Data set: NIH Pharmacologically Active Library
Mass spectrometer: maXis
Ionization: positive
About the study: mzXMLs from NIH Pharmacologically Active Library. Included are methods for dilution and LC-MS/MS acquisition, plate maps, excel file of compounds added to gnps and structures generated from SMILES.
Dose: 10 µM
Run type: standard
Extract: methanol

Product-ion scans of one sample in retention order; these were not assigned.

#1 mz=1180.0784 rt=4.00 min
mass: 259.059 943.997 260.066 77.973 303.227 259.125 947.168 779.236 277.067 822.663 648.772 912.195 743.746 847.811 922.002 831.220 399.404 740.731 823.679 917.824 176.027 588.077 881.770 724.655 768.699 805.688 923.023 444.253
Abundance: 100 35 33 30 30 26 25 23 22 22 20 20 19 19 18 18 17 16 16 16 16 16 15 15 15 15 15 13

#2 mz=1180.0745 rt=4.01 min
mass: 259.056 843.695 719.237 943.959 260.136 123.055 897.746 789.661 259.138 387.791 908.945 365.151 945.533 260.061 311.040 710.838 1141.646 643.757 944.004 377.203 133.978 1041.017 92.890 835.863 992.971 261.180 258.130 217.236
Abundance: 100 38 27 27 26 25 25 23 23 22 22 21 20 19 19 19 19 18 18 18 17 16 16 16 14 14 13 12

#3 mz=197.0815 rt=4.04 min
mass: 130.004 139.017 157.962 155.079 115.956 156.981 138.966 143.019 62.032 103.050 156.961 120.947 106.991 124.855
Abundance: 100 65 53 52 50 48 39 39 38 36 36 31 27 5

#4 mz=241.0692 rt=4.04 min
mass: 196.108 197.110 142.945 196.139 130.964 132.084 198.120 180.086 210.128 154.990 144.082 105.038 189.898 183.099 116.983 198.090 97.990 185.909 187.986 211.131 181.081 169.091 181.933 142.075 199.094 182.009 45.957
Abundance: 100 95 78 76 68 68 68 65 63 58 57 54 54 52 48 44 43 43 43 42 40 38 37 29 27 20 14

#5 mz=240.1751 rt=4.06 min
mass: 196.109 197.117 240.176 157.098 145.152 168.972 137.060 215.094 166.061 183.100 194.099 238.165 172.101 131.071 181.087 182.084 198.129 168.928 207.957
Abundance: 100 39 35 31 29 28 26 26 26 24 22 22 19 18 17 17 17 15 3

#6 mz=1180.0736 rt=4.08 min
mass: 259.055 260.058 943.993 945.003 999.593 748.661 834.643 70.891 899.686 258.962 261.055 828.548 837.936 232.137 264.083 1161.979 721.406 803.813 144.085 705.394 865.878 321.133 107.963 121.987 991.278 259.113 721.021 587.932
Abundance: 100 61 28 22 15 15 14 13 12 12 12 12 12 11 11 11 11 11 11 11 11 10 10 10 10 10 10 9

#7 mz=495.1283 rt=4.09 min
mass: 259.057 208.947 362.892 168.926 264.870 144.073 321.364 344.118 259.130 267.979 300.951 331.215 99.033 261.051 260.056 116.106 213.169 253.086 214.913 244.992 472.187 434.997 259.161
Abundance: 100 35 33 32 32 31 30 29 29 28 28 28 26 25 24 23 23 21 19 16 15 14 11

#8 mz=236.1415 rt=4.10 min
mass: 142.121 136.051 143.122 124.109 157.090 182.920 97.994 191.068 150.969 105.070 150.987 156.986 224.984 167.019 138.052 104.956 121.023 105.003 177.894 198.925 149.014 193.049 223.133 116.970 204.079 137.055 138.961 222.026
Abundance: 100 57 47 43 39 34 31 30 27 26 24 24 24 23 23 22 22 21 20 20 19 19 18 18 18 17 15 15

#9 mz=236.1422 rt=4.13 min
mass: 142.120 138.047 140.948 107.100 168.970 221.117 198.928 136.048 148.949 140.977 101.948 81.007 145.085 191.994
Abundance: 100 44 44 35 35 30 27 27 26 23 20 13 13 4

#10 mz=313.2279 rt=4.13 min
mass: 313.229 167.080 186.121 105.898 242.156 255.712 166.056 184.108 253.159 185.113 198.126 123.113 167.109 178.027 239.108 168.923 212.134 216.117 213.157 260.054 196.106 300.091 196.075 135.077 202.110 267.155 214.050 165.066
Abundance: 100 70 64 50 46 46 43 42 41 40 37 36 35 35 35 34 34 34 33 33 33 33 32 31 31 31 29 29

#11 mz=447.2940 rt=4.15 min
mass: 447.294 375.250 184.128 253.904 257.900 130.054 206.892 337.066 123.115 313.203 193.952 341.888 139.045 228.918 373.197 153.011 304.132 281.020 334.054 158.957 215.065 224.128 246.127 443.310 184.166 346.374
Abundance: 100 16 15 14 14 13 13 13 11 10 10 10 9 9 9 9 9 8 8 8 7 4 4 3 2 2

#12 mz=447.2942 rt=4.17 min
mass: 447.293 145.056 322.350 200.983 171.098 190.110 351.177 409.084 175.975 344.842 222.896 297.120 341.844 351.013 256.011 261.045 271.946 158.919 264.915 214.904 286.148 392.111 293.184 325.219 236.154 314.201 323.230 349.869
Abundance: 100 20 20 19 17 17 16 16 16 16 15 15 15 15 15 14 14 14 14 13 13 13 12 12 12 12 11 11

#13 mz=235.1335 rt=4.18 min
mass: 142.118 105.954 106.954 106.066 116.991 149.056 194.954 102.091 181.054
Abundance: 100 54 48 43 40 40 37 35 12

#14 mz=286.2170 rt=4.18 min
mass: 286.215 186.125 268.196 196.115 238.149 185.122 184.108 252.175 128.922 158.030 191.942 197.119 164.072 272.198 156.085 210.127 186.920 155.071 242.971 193.071 62.887 220.109 171.103 284.199 284.175 172.055 212.141 270.205
Abundance: 100 68 65 54 53 51 48 36 35 33 33 31 31 31 29 27 27 26 26 25 24 24 22 22 21 20 20 20

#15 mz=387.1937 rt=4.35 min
mass: 152.106 130.065 369.175 299.178 212.127 54.022 360.196 106.112 238.110 297.021 204.091 271.142 224.123 287.153 143.098 242.972 243.860 326.006 105.944 245.136 265.097 289.160 370.201 98.090 195.101 340.150 329.891 270.144
Abundance: 100 98 95 66 65 58 50 49 48 48 47 47 45 45 44 43 43 43 42 42 42 41 41 40 40 40 39 38

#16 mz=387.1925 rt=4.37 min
mass: 212.127 130.062 299.169 224.124 359.201 164.102 387.194 153.117 312.130 99.990 274.140 154.955 302.071 269.209 123.102 162.085 200.092 259.177 253.102 298.027 342.198 370.182 165.103 194.118 327.170 267.997 341.186 124.116
Abundance: 100 70 67 60 59 54 48 46 46 45 45 44 42 42 40 40 40 40 39 38 38 38 37 37 37 36 36 35

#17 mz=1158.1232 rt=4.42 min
mass: 237.109 239.152 566.150 755.047 123.933 794.322 831.794 832.586 236.154 256.122 646.235 277.176 301.134 924.675 197.052 633.302 708.670 719.269 811.637 558.922 646.953 822.326 706.875 1074.400 944.010 1000.707 597.970 916.516
Abundance: 100 23 23 22 22 21 21 20 19 19 19 18 18 18 17 16 16 15 15 14 14 14 14 14 14 13 13 13

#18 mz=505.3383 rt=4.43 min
mass: 505.333 298.030 349.378 155.074 373.374 183.033 424.931 469.048 302.974 337.874 372.245 453.798 183.162 285.136 408.855 309.911 325.025 353.314 429.291 442.016 215.085 256.059 222.905 439.868 288.355 439.171 340.362 240.872
Abundance: 100 7 7 7 6 6 6 5 5 5 5 5 5 5 5 5 5 4 4 4 4 4 4 4 4 4 3 3

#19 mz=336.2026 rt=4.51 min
mass: 128.049 146.053 120.073 129.069 150.129 164.102 242.091 191.121 251.913 173.059 90.919 174.058 156.067 273.125 216.140 217.098 89.102 142.066 176.093 239.213 136.123 128.001 172.070 218.108 119.086 173.098 277.130 327.210
Abundance: 100 59 25 24 24 23 22 21 21 20 20 18 17 17 16 16 16 15 15 14 14 14 14 14 13 13 13 13

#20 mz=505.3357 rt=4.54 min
mass: 503.322 171.017 267.083 369.852 279.128 485.098 394.870 128.915 283.109 445.240 316.902 319.821 363.730 446.816 257.114
Abundance: 100 89 77 72 66 66 59 56 54 52 46 44 38 38 20

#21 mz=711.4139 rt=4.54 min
mass: 250.173 463.217 454.557 251.184 620.846 256.113 344.019 571.871 158.205 537.800 348.983 242.965 486.212 249.156 400.813 424.989 119.102 484.205 495.951 107.967 462.249 406.849 484.914 567.657 499.321 247.863 328.187 414.837
Abundance: 100 33 31 28 27 26 26 25 24 24 24 23 23 22 21 20 20 19 18 18 18 17 17 16 16 15 14 14

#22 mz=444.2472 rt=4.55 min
mass: 444.243 310.194 147.056 149.070 50.962 399.846 135.049 109.045 131.077 173.070 185.066 183.071 97.996 141.905 250.865 148.161 165.065 372.033 130.061 269.088 225.080 258.978 196.111 311.195 98.097 252.912 199.085 202.105
Abundance: 100 35 18 17 16 14 14 14 14 14 14 13 13 13 13 12 12 12 12 12 12 12 11 11 11 10 10 10

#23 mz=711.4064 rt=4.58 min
mass: 250.175 484.211 251.178 477.005 433.977 249.156 484.095 251.128 247.065 187.817 252.178 322.904 462.232 157.038 379.949 565.733 665.112 296.092 259.100 645.117 328.194 485.222 463.230 466.556 622.121 493.309 536.126 247.284
Abundance: 100 28 13 8 8 7 7 7 6 6 6 6 6 6 6 6 6 5 5 5 5 5 5 5 5 4 4 4

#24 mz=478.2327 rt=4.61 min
mass: 266.151 210.126 267.153 238.118 230.127 173.071 250.174 201.100 326.167 178.075 327.169 211.130 251.180 203.066 187.085 147.063 204.065 74.051 236.102 143.047 212.130 172.925 328.208 109.044 200.096 92.025 134.048 292.254
Abundance: 100 48 29 14 11 11 11 10 9 7 7 6 6 6 5 5 4 4 4 4 4 4 4 3 3 3 3 3

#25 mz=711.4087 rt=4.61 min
mass: 250.176 251.179 484.211 485.205 99.043 252.128 250.219 419.345 211.186 482.393 251.125 525.888 642.309 618.339 316.987 253.124 621.133 344.850 486.221 670.368 247.131 593.122 220.939 332.785 462.229 506.180 330.864 326.893
Abundance: 100 18 17 10 7 7 6 6 6 5 5 5 5 5 4 4 4 4 4 4 3 3 3 3 3 3 3 3

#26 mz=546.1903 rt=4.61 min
mass: 462.233 328.184 484.208 463.230 147.061 202.008 280.897 173.075 201.108 149.075 261.048 203.065 308.731 431.790 464.243 326.095 326.175 329.191 104.028 500.206 259.016 358.997 465.554 411.818 519.196 130.929 318.694 158.155
Abundance: 100 73 64 59 48 47 44 43 41 40 40 39 39 38 38 37 37 37 35 34 34 34 34 33 32 30 30 28

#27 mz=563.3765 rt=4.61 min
mass: 563.375 86.118 342.820 179.221 407.889 275.968 377.238 313.192 257.829 255.785 462.260 336.072 414.298 330.032 398.998 428.426 501.507 250.166 424.878 406.062 458.124 469.837 318.065 370.231 270.700 557.201 416.939 241.135
Abundance: 100 7 6 6 6 6 6 6 5 5 5 5 5 5 5 5 5 5 5 4 4 4 4 4 4 4 4 3

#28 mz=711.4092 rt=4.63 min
mass: 250.178 485.213 251.124 286.883 212.185 463.259 460.031 499.726 260.929 396.854 486.331 279.085 462.237 264.161 594.048 533.796 230.850 305.008 409.898 484.236 329.266 461.962 548.142 595.242 493.189 647.014 251.177 448.973
Abundance: 100 37 28 25 25 25 23 22 19 19 19 19 18 18 18 17 17 17 16 16 15 15 15 15 14 14 14 14

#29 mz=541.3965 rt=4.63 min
mass: 250.177 403.856 368.433 428.867 454.926 451.490 408.887 433.938 442.481 395.990 480.480 150.960 388.148 203.006 313.192 331.744 376.465 135.049 283.924 317.941 387.477 450.239 317.118 342.897 434.819 503.904 136.976 268.161
Abundance: 100 63 61 53 52 48 47 44 44 42 41 40 40 39 39 39 39 35 35 33 33 32 31 31 30 30 27 26

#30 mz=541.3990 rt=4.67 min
mass: 395.480 407.813 374.818 482.463 311.248 424.459 129.991 415.044 335.897 117.091 310.206 331.302 459.275 251.177 433.280 480.471 216.003 458.457 331.933 323.867 451.486 208.168 115.073 244.018 312.147 522.130 268.194 430.079
Abundance: 100 76 62 61 52 52 50 50 47 46 46 46 46 44 44 44 43 43 42 41 41 40 39 39 39 39 38 38

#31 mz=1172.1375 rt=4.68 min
mass: 251.119 253.126 751.741 772.766 766.201 849.220 646.391 922.624 885.408 779.931 841.194 943.989 513.835 855.659 995.500 176.836 806.914 858.537 251.177 252.115 179.824 252.150 683.225 598.982 627.933 632.019 752.664 937.575
Abundance: 100 32 21 21 18 18 17 17 17 17 17 17 15 15 15 14 14 14 14 14 13 13 13 13 13 13 13 13

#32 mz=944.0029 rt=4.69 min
mass: 944.002 631.750 532.813 208.964 297.824 463.800 277.810 524.780 738.685 844.049 250.171 664.086 673.314 546.964 425.999 671.085 654.728 837.516 424.894 757.811 567.809 733.388 773.652 687.269 126.889 708.066 682.773 479.778
Abundance: 100 77 60 57 50 49 48 47 46 43 42 41 40 38 36 35 34 34 33 32 30 30 30 29 28 26 25 24

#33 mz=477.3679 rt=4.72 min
mass: 250.176 251.178 475.280 270.988 218.126 107.077 228.088 248.193 247.125 266.154 342.842 121.037 226.024 340.190 342.212 457.784 267.129 150.090 202.096 385.830 416.806 149.073 252.182 159.090 201.110 390.056 368.273 368.353
Abundance: 100 28 10 10 9 7 7 7 7 7 7 7 7 7 7 7 6 6 6 6 6 6 6 6 6 6 6 6

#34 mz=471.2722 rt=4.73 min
mass: 247.128 250.175 335.934 272.185 95.975 247.065 394.870 226.129 126.882 127.010 205.172 247.885 216.978 220.981 295.051 325.000 280.877 255.126 369.129 251.180 63.957 265.144 341.811 366.876 251.121 248.135 250.027 248.119
Abundance: 100 63 18 17 14 12 12 12 12 12 12 11 11 11 10 10 10 9 9 9 9 9 8 8 8 8 8 7

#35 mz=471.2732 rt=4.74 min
mass: 247.127 250.176 248.135 469.281 271.103 326.325 285.179 102.056 202.079 251.170 265.138 185.007 249.115 360.854 296.845 62.947 284.145 318.822 418.086 133.877 252.893 299.127 400.857 250.285 272.984 410.192 245.110 251.114
Abundance: 100 34 20 14 14 13 13 12 11 10 10 10 10 10 9 8 8 8 8 8 8 8 8 7 7 7 7 7

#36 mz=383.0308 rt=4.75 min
mass: 125.014 127.011 126.016 54.930 226.084 383.037 157.088 223.009 96.094 212.025 59.899 125.046 109.861 345.116 99.998 178.072 195.029 255.013 263.062 124.832 188.158 124.970 212.147 126.934 112.886 252.896 148.073 225.074
Abundance: 100 65 19 11 10 9 9 8 8 8 8 8 7 7 7 7 7 7 7 6 6 6 6 6 5 5 5 5

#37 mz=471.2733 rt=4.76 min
mass: 247.123 250.177 251.127 299.937 414.015 248.123 323.849 360.178 369.205 377.841 97.946 245.107 362.816 372.214 307.205 312.847 170.092 213.114 249.141 279.122 150.867 251.856 251.967
Abundance: 100 58 41 40 37 36 35 33 33 31 30 27 25 25 24 24 23 23 22 22 20 16 16

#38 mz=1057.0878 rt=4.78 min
mass: 944.011 943.950 743.523 945.005 395.155 646.806 696.346 763.823 899.465 579.344 355.063 946.022 727.679 1013.016 893.071 486.282 688.733 706.843 1012.174 136.078 293.167 601.718 603.345 610.883 690.167 944.083 572.794 953.150
Abundance: 100 68 50 50 41 41 41 39 39 38 37 35 34 34 33 32 32 32 32 31 31 31 31 31 31 30 29 28

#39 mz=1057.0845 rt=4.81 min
mass: 943.968 852.041 411.491 365.151 720.732 879.295 944.995 226.971 836.363 842.678 845.228 156.002 335.226 136.069 464.108 713.132 805.670 200.946 844.719 679.609 699.738 841.690 809.686 1017.322 524.821 740.525 778.353 675.743
Abundance: 100 61 45 43 39 39 37 36 36 35 35 34 34 33 30 30 30 29 26 25 24 24 22 22 21 21 21 18

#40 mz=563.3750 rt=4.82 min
mass: 310.240 144.075 223.170 443.452 272.898 339.221 506.328 322.125 235.136 226.956 313.196 301.137 389.058 258.907 561.356 342.827 347.071 429.848 306.114 408.830 463.319 203.255 278.174 233.041 311.005 327.986
Abundance: 100 96 96 89 85 82 80 78 76 72 72 69 67 65 63 61 61 61 57 57 50 37 35 9 9 9

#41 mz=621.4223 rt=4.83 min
mass: 621.416 460.987 589.168 487.481 545.396 569.322 258.095 280.090 359.381 479.839 444.220 472.923 375.026 329.963 336.876 274.894 315.914 343.860 586.061 372.006 257.082 312.851 446.109 447.300 456.124 564.399 201.166 453.802
Abundance: 100 14 14 11 10 10 10 10 10 10 10 10 9 9 9 9 8 8 8 8 8 8 8 8 8 8 8 8

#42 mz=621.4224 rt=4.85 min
mass: 621.417 180.990 212.936 430.290 190.890 242.156 300.944 510.138 586.764 534.854 373.143 302.974 393.862 513.939 371.239 545.386 618.720 332.245 430.414 566.718 361.407 492.460 568.686 383.226 494.268 505.334 610.533 274.165
Abundance: 100 3 3 3 3 3 3 3 3 3 3 3 3 3 3 3 3 3 3 3 3 3 3 3 3 3 3 3

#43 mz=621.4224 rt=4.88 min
mass: 621.416 214.939 497.885 456.332 605.224 602.182 297.013 265.148 275.168 389.251 618.165 140.078 467.205 213.108 353.882 234.865 500.692 537.310 600.410 441.196 584.481 374.864 430.290 618.997 585.011 500.968 517.949 360.386
Abundance: 100 2 2 2 2 2 2 2 2 2 2 2 2 2 2 2 2 2 2 2 2 2 2 2 1 1 1 1

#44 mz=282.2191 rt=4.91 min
mass: 197.108 112.916 168.972 176.897 195.082 183.097 211.121 208.096 64.051 199.120 215.120 194.018 180.152 146.087 158.085 212.132 226.096 233.108 206.040 200.132 170.079 120.077 211.142 198.129 210.132 64.935
Abundance: 100 92 82 82 82 74 73 69 68 68 66 65 61 60 60 60 58 58 56 55 53 50 50 48 44 19

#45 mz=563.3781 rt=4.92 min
mass: 362.264 563.384 219.171 440.991 260.878 380.896 300.902 388.287 102.089 363.267 491.114 158.972 354.785 123.117 220.168 306.197 130.909 232.109 103.089 305.171 93.925 45.972 479.067 561.353 81.066 364.277 421.120 546.233
Abundance: 100 48 47 35 32 32 28 28 28 28 28 27 26 26 25 24 23 23 23 22 21 21 21 21 20 20 19 19

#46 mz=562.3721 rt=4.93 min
mass: 219.172 362.273 340.120 439.279 102.093 330.918 123.118 207.913 402.808 203.119 268.869 145.049 306.198 473.754 538.769 249.115 266.167 361.176 427.479 222.184 481.340 348.154 400.037 236.071 505.196 296.020 364.273 409.837
Abundance: 100 58 39 38 32 31 29 29 29 28 27 27 25 25 24 23 23 23 23 23 21 20 20 19 19 18 18 18

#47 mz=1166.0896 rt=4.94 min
mass: 245.077 246.080 761.261 955.892 937.532 136.076 133.974 669.477 504.105 250.175 174.970 701.819 799.541 710.870 718.655 943.997 816.605 874.873 930.955 794.226 804.038 862.560 533.460 962.710 278.108 329.244 909.899 345.201
Abundance: 100 39 36 36 33 32 31 31 30 29 29 29 29 27 27 26 26 26 26 23 23 23 22 22 22 22 20 19

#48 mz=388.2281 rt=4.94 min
mass: 166.077 165.068 201.043 290.249 175.099 281.070 271.089 140.026 245.918 149.019 174.087 248.899 98.969 132.987 194.157 279.195 309.099 152.886 173.887 368.884 295.992 298.184 193.077 268.223 345.134 225.864
Abundance: 100 83 66 34 26 25 24 24 24 23 23 22 22 21 21 21 20 19 18 18 18 18 17 16 16 3

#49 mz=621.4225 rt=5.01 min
mass: 621.420 619.397 256.881 306.919 349.903 389.239 406.408 615.813 102.089 284.985 469.255 536.762 452.303 520.208 490.069 173.072 408.191 357.136 420.365 420.896 133.118 205.113 247.081 148.932 309.082 342.227 239.087 316.980
Abundance: 100 77 35 33 33 32 32 29 29 29 29 29 28 27 24 23 23 22 22 22 22 21 21 20 20 20 19 19

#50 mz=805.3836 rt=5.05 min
mass: 434.151 436.152 435.158 372.231 437.149 437.203 394.862 315.108 396.490 342.709 371.223 222.112 370.200 220.990 309.172 272.215 323.226 326.192 668.010 240.122 391.082 772.870 514.887 525.866 614.736 628.112 365.086 393.148
Abundance: 100 53 23 17 13 6 5 5 5 5 5 5 5 5 5 4 4 4 4 4 4 4 4 4 4 4 4 4

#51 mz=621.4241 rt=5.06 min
mass: 621.422 373.231 372.229 619.411 129.073 291.207 275.941 335.004 376.805 400.009 561.197 250.178 523.253 587.189 163.153 436.148 312.889 308.210 311.160 251.177 329.182 479.817 254.732 282.848 434.151 619.377 257.999 560.033
Abundance: 100 70 58 55 49 45 42 39 39 39 37 35 34 34 30 30 30 29 29 28 28 28 27 27 27 27 23 23
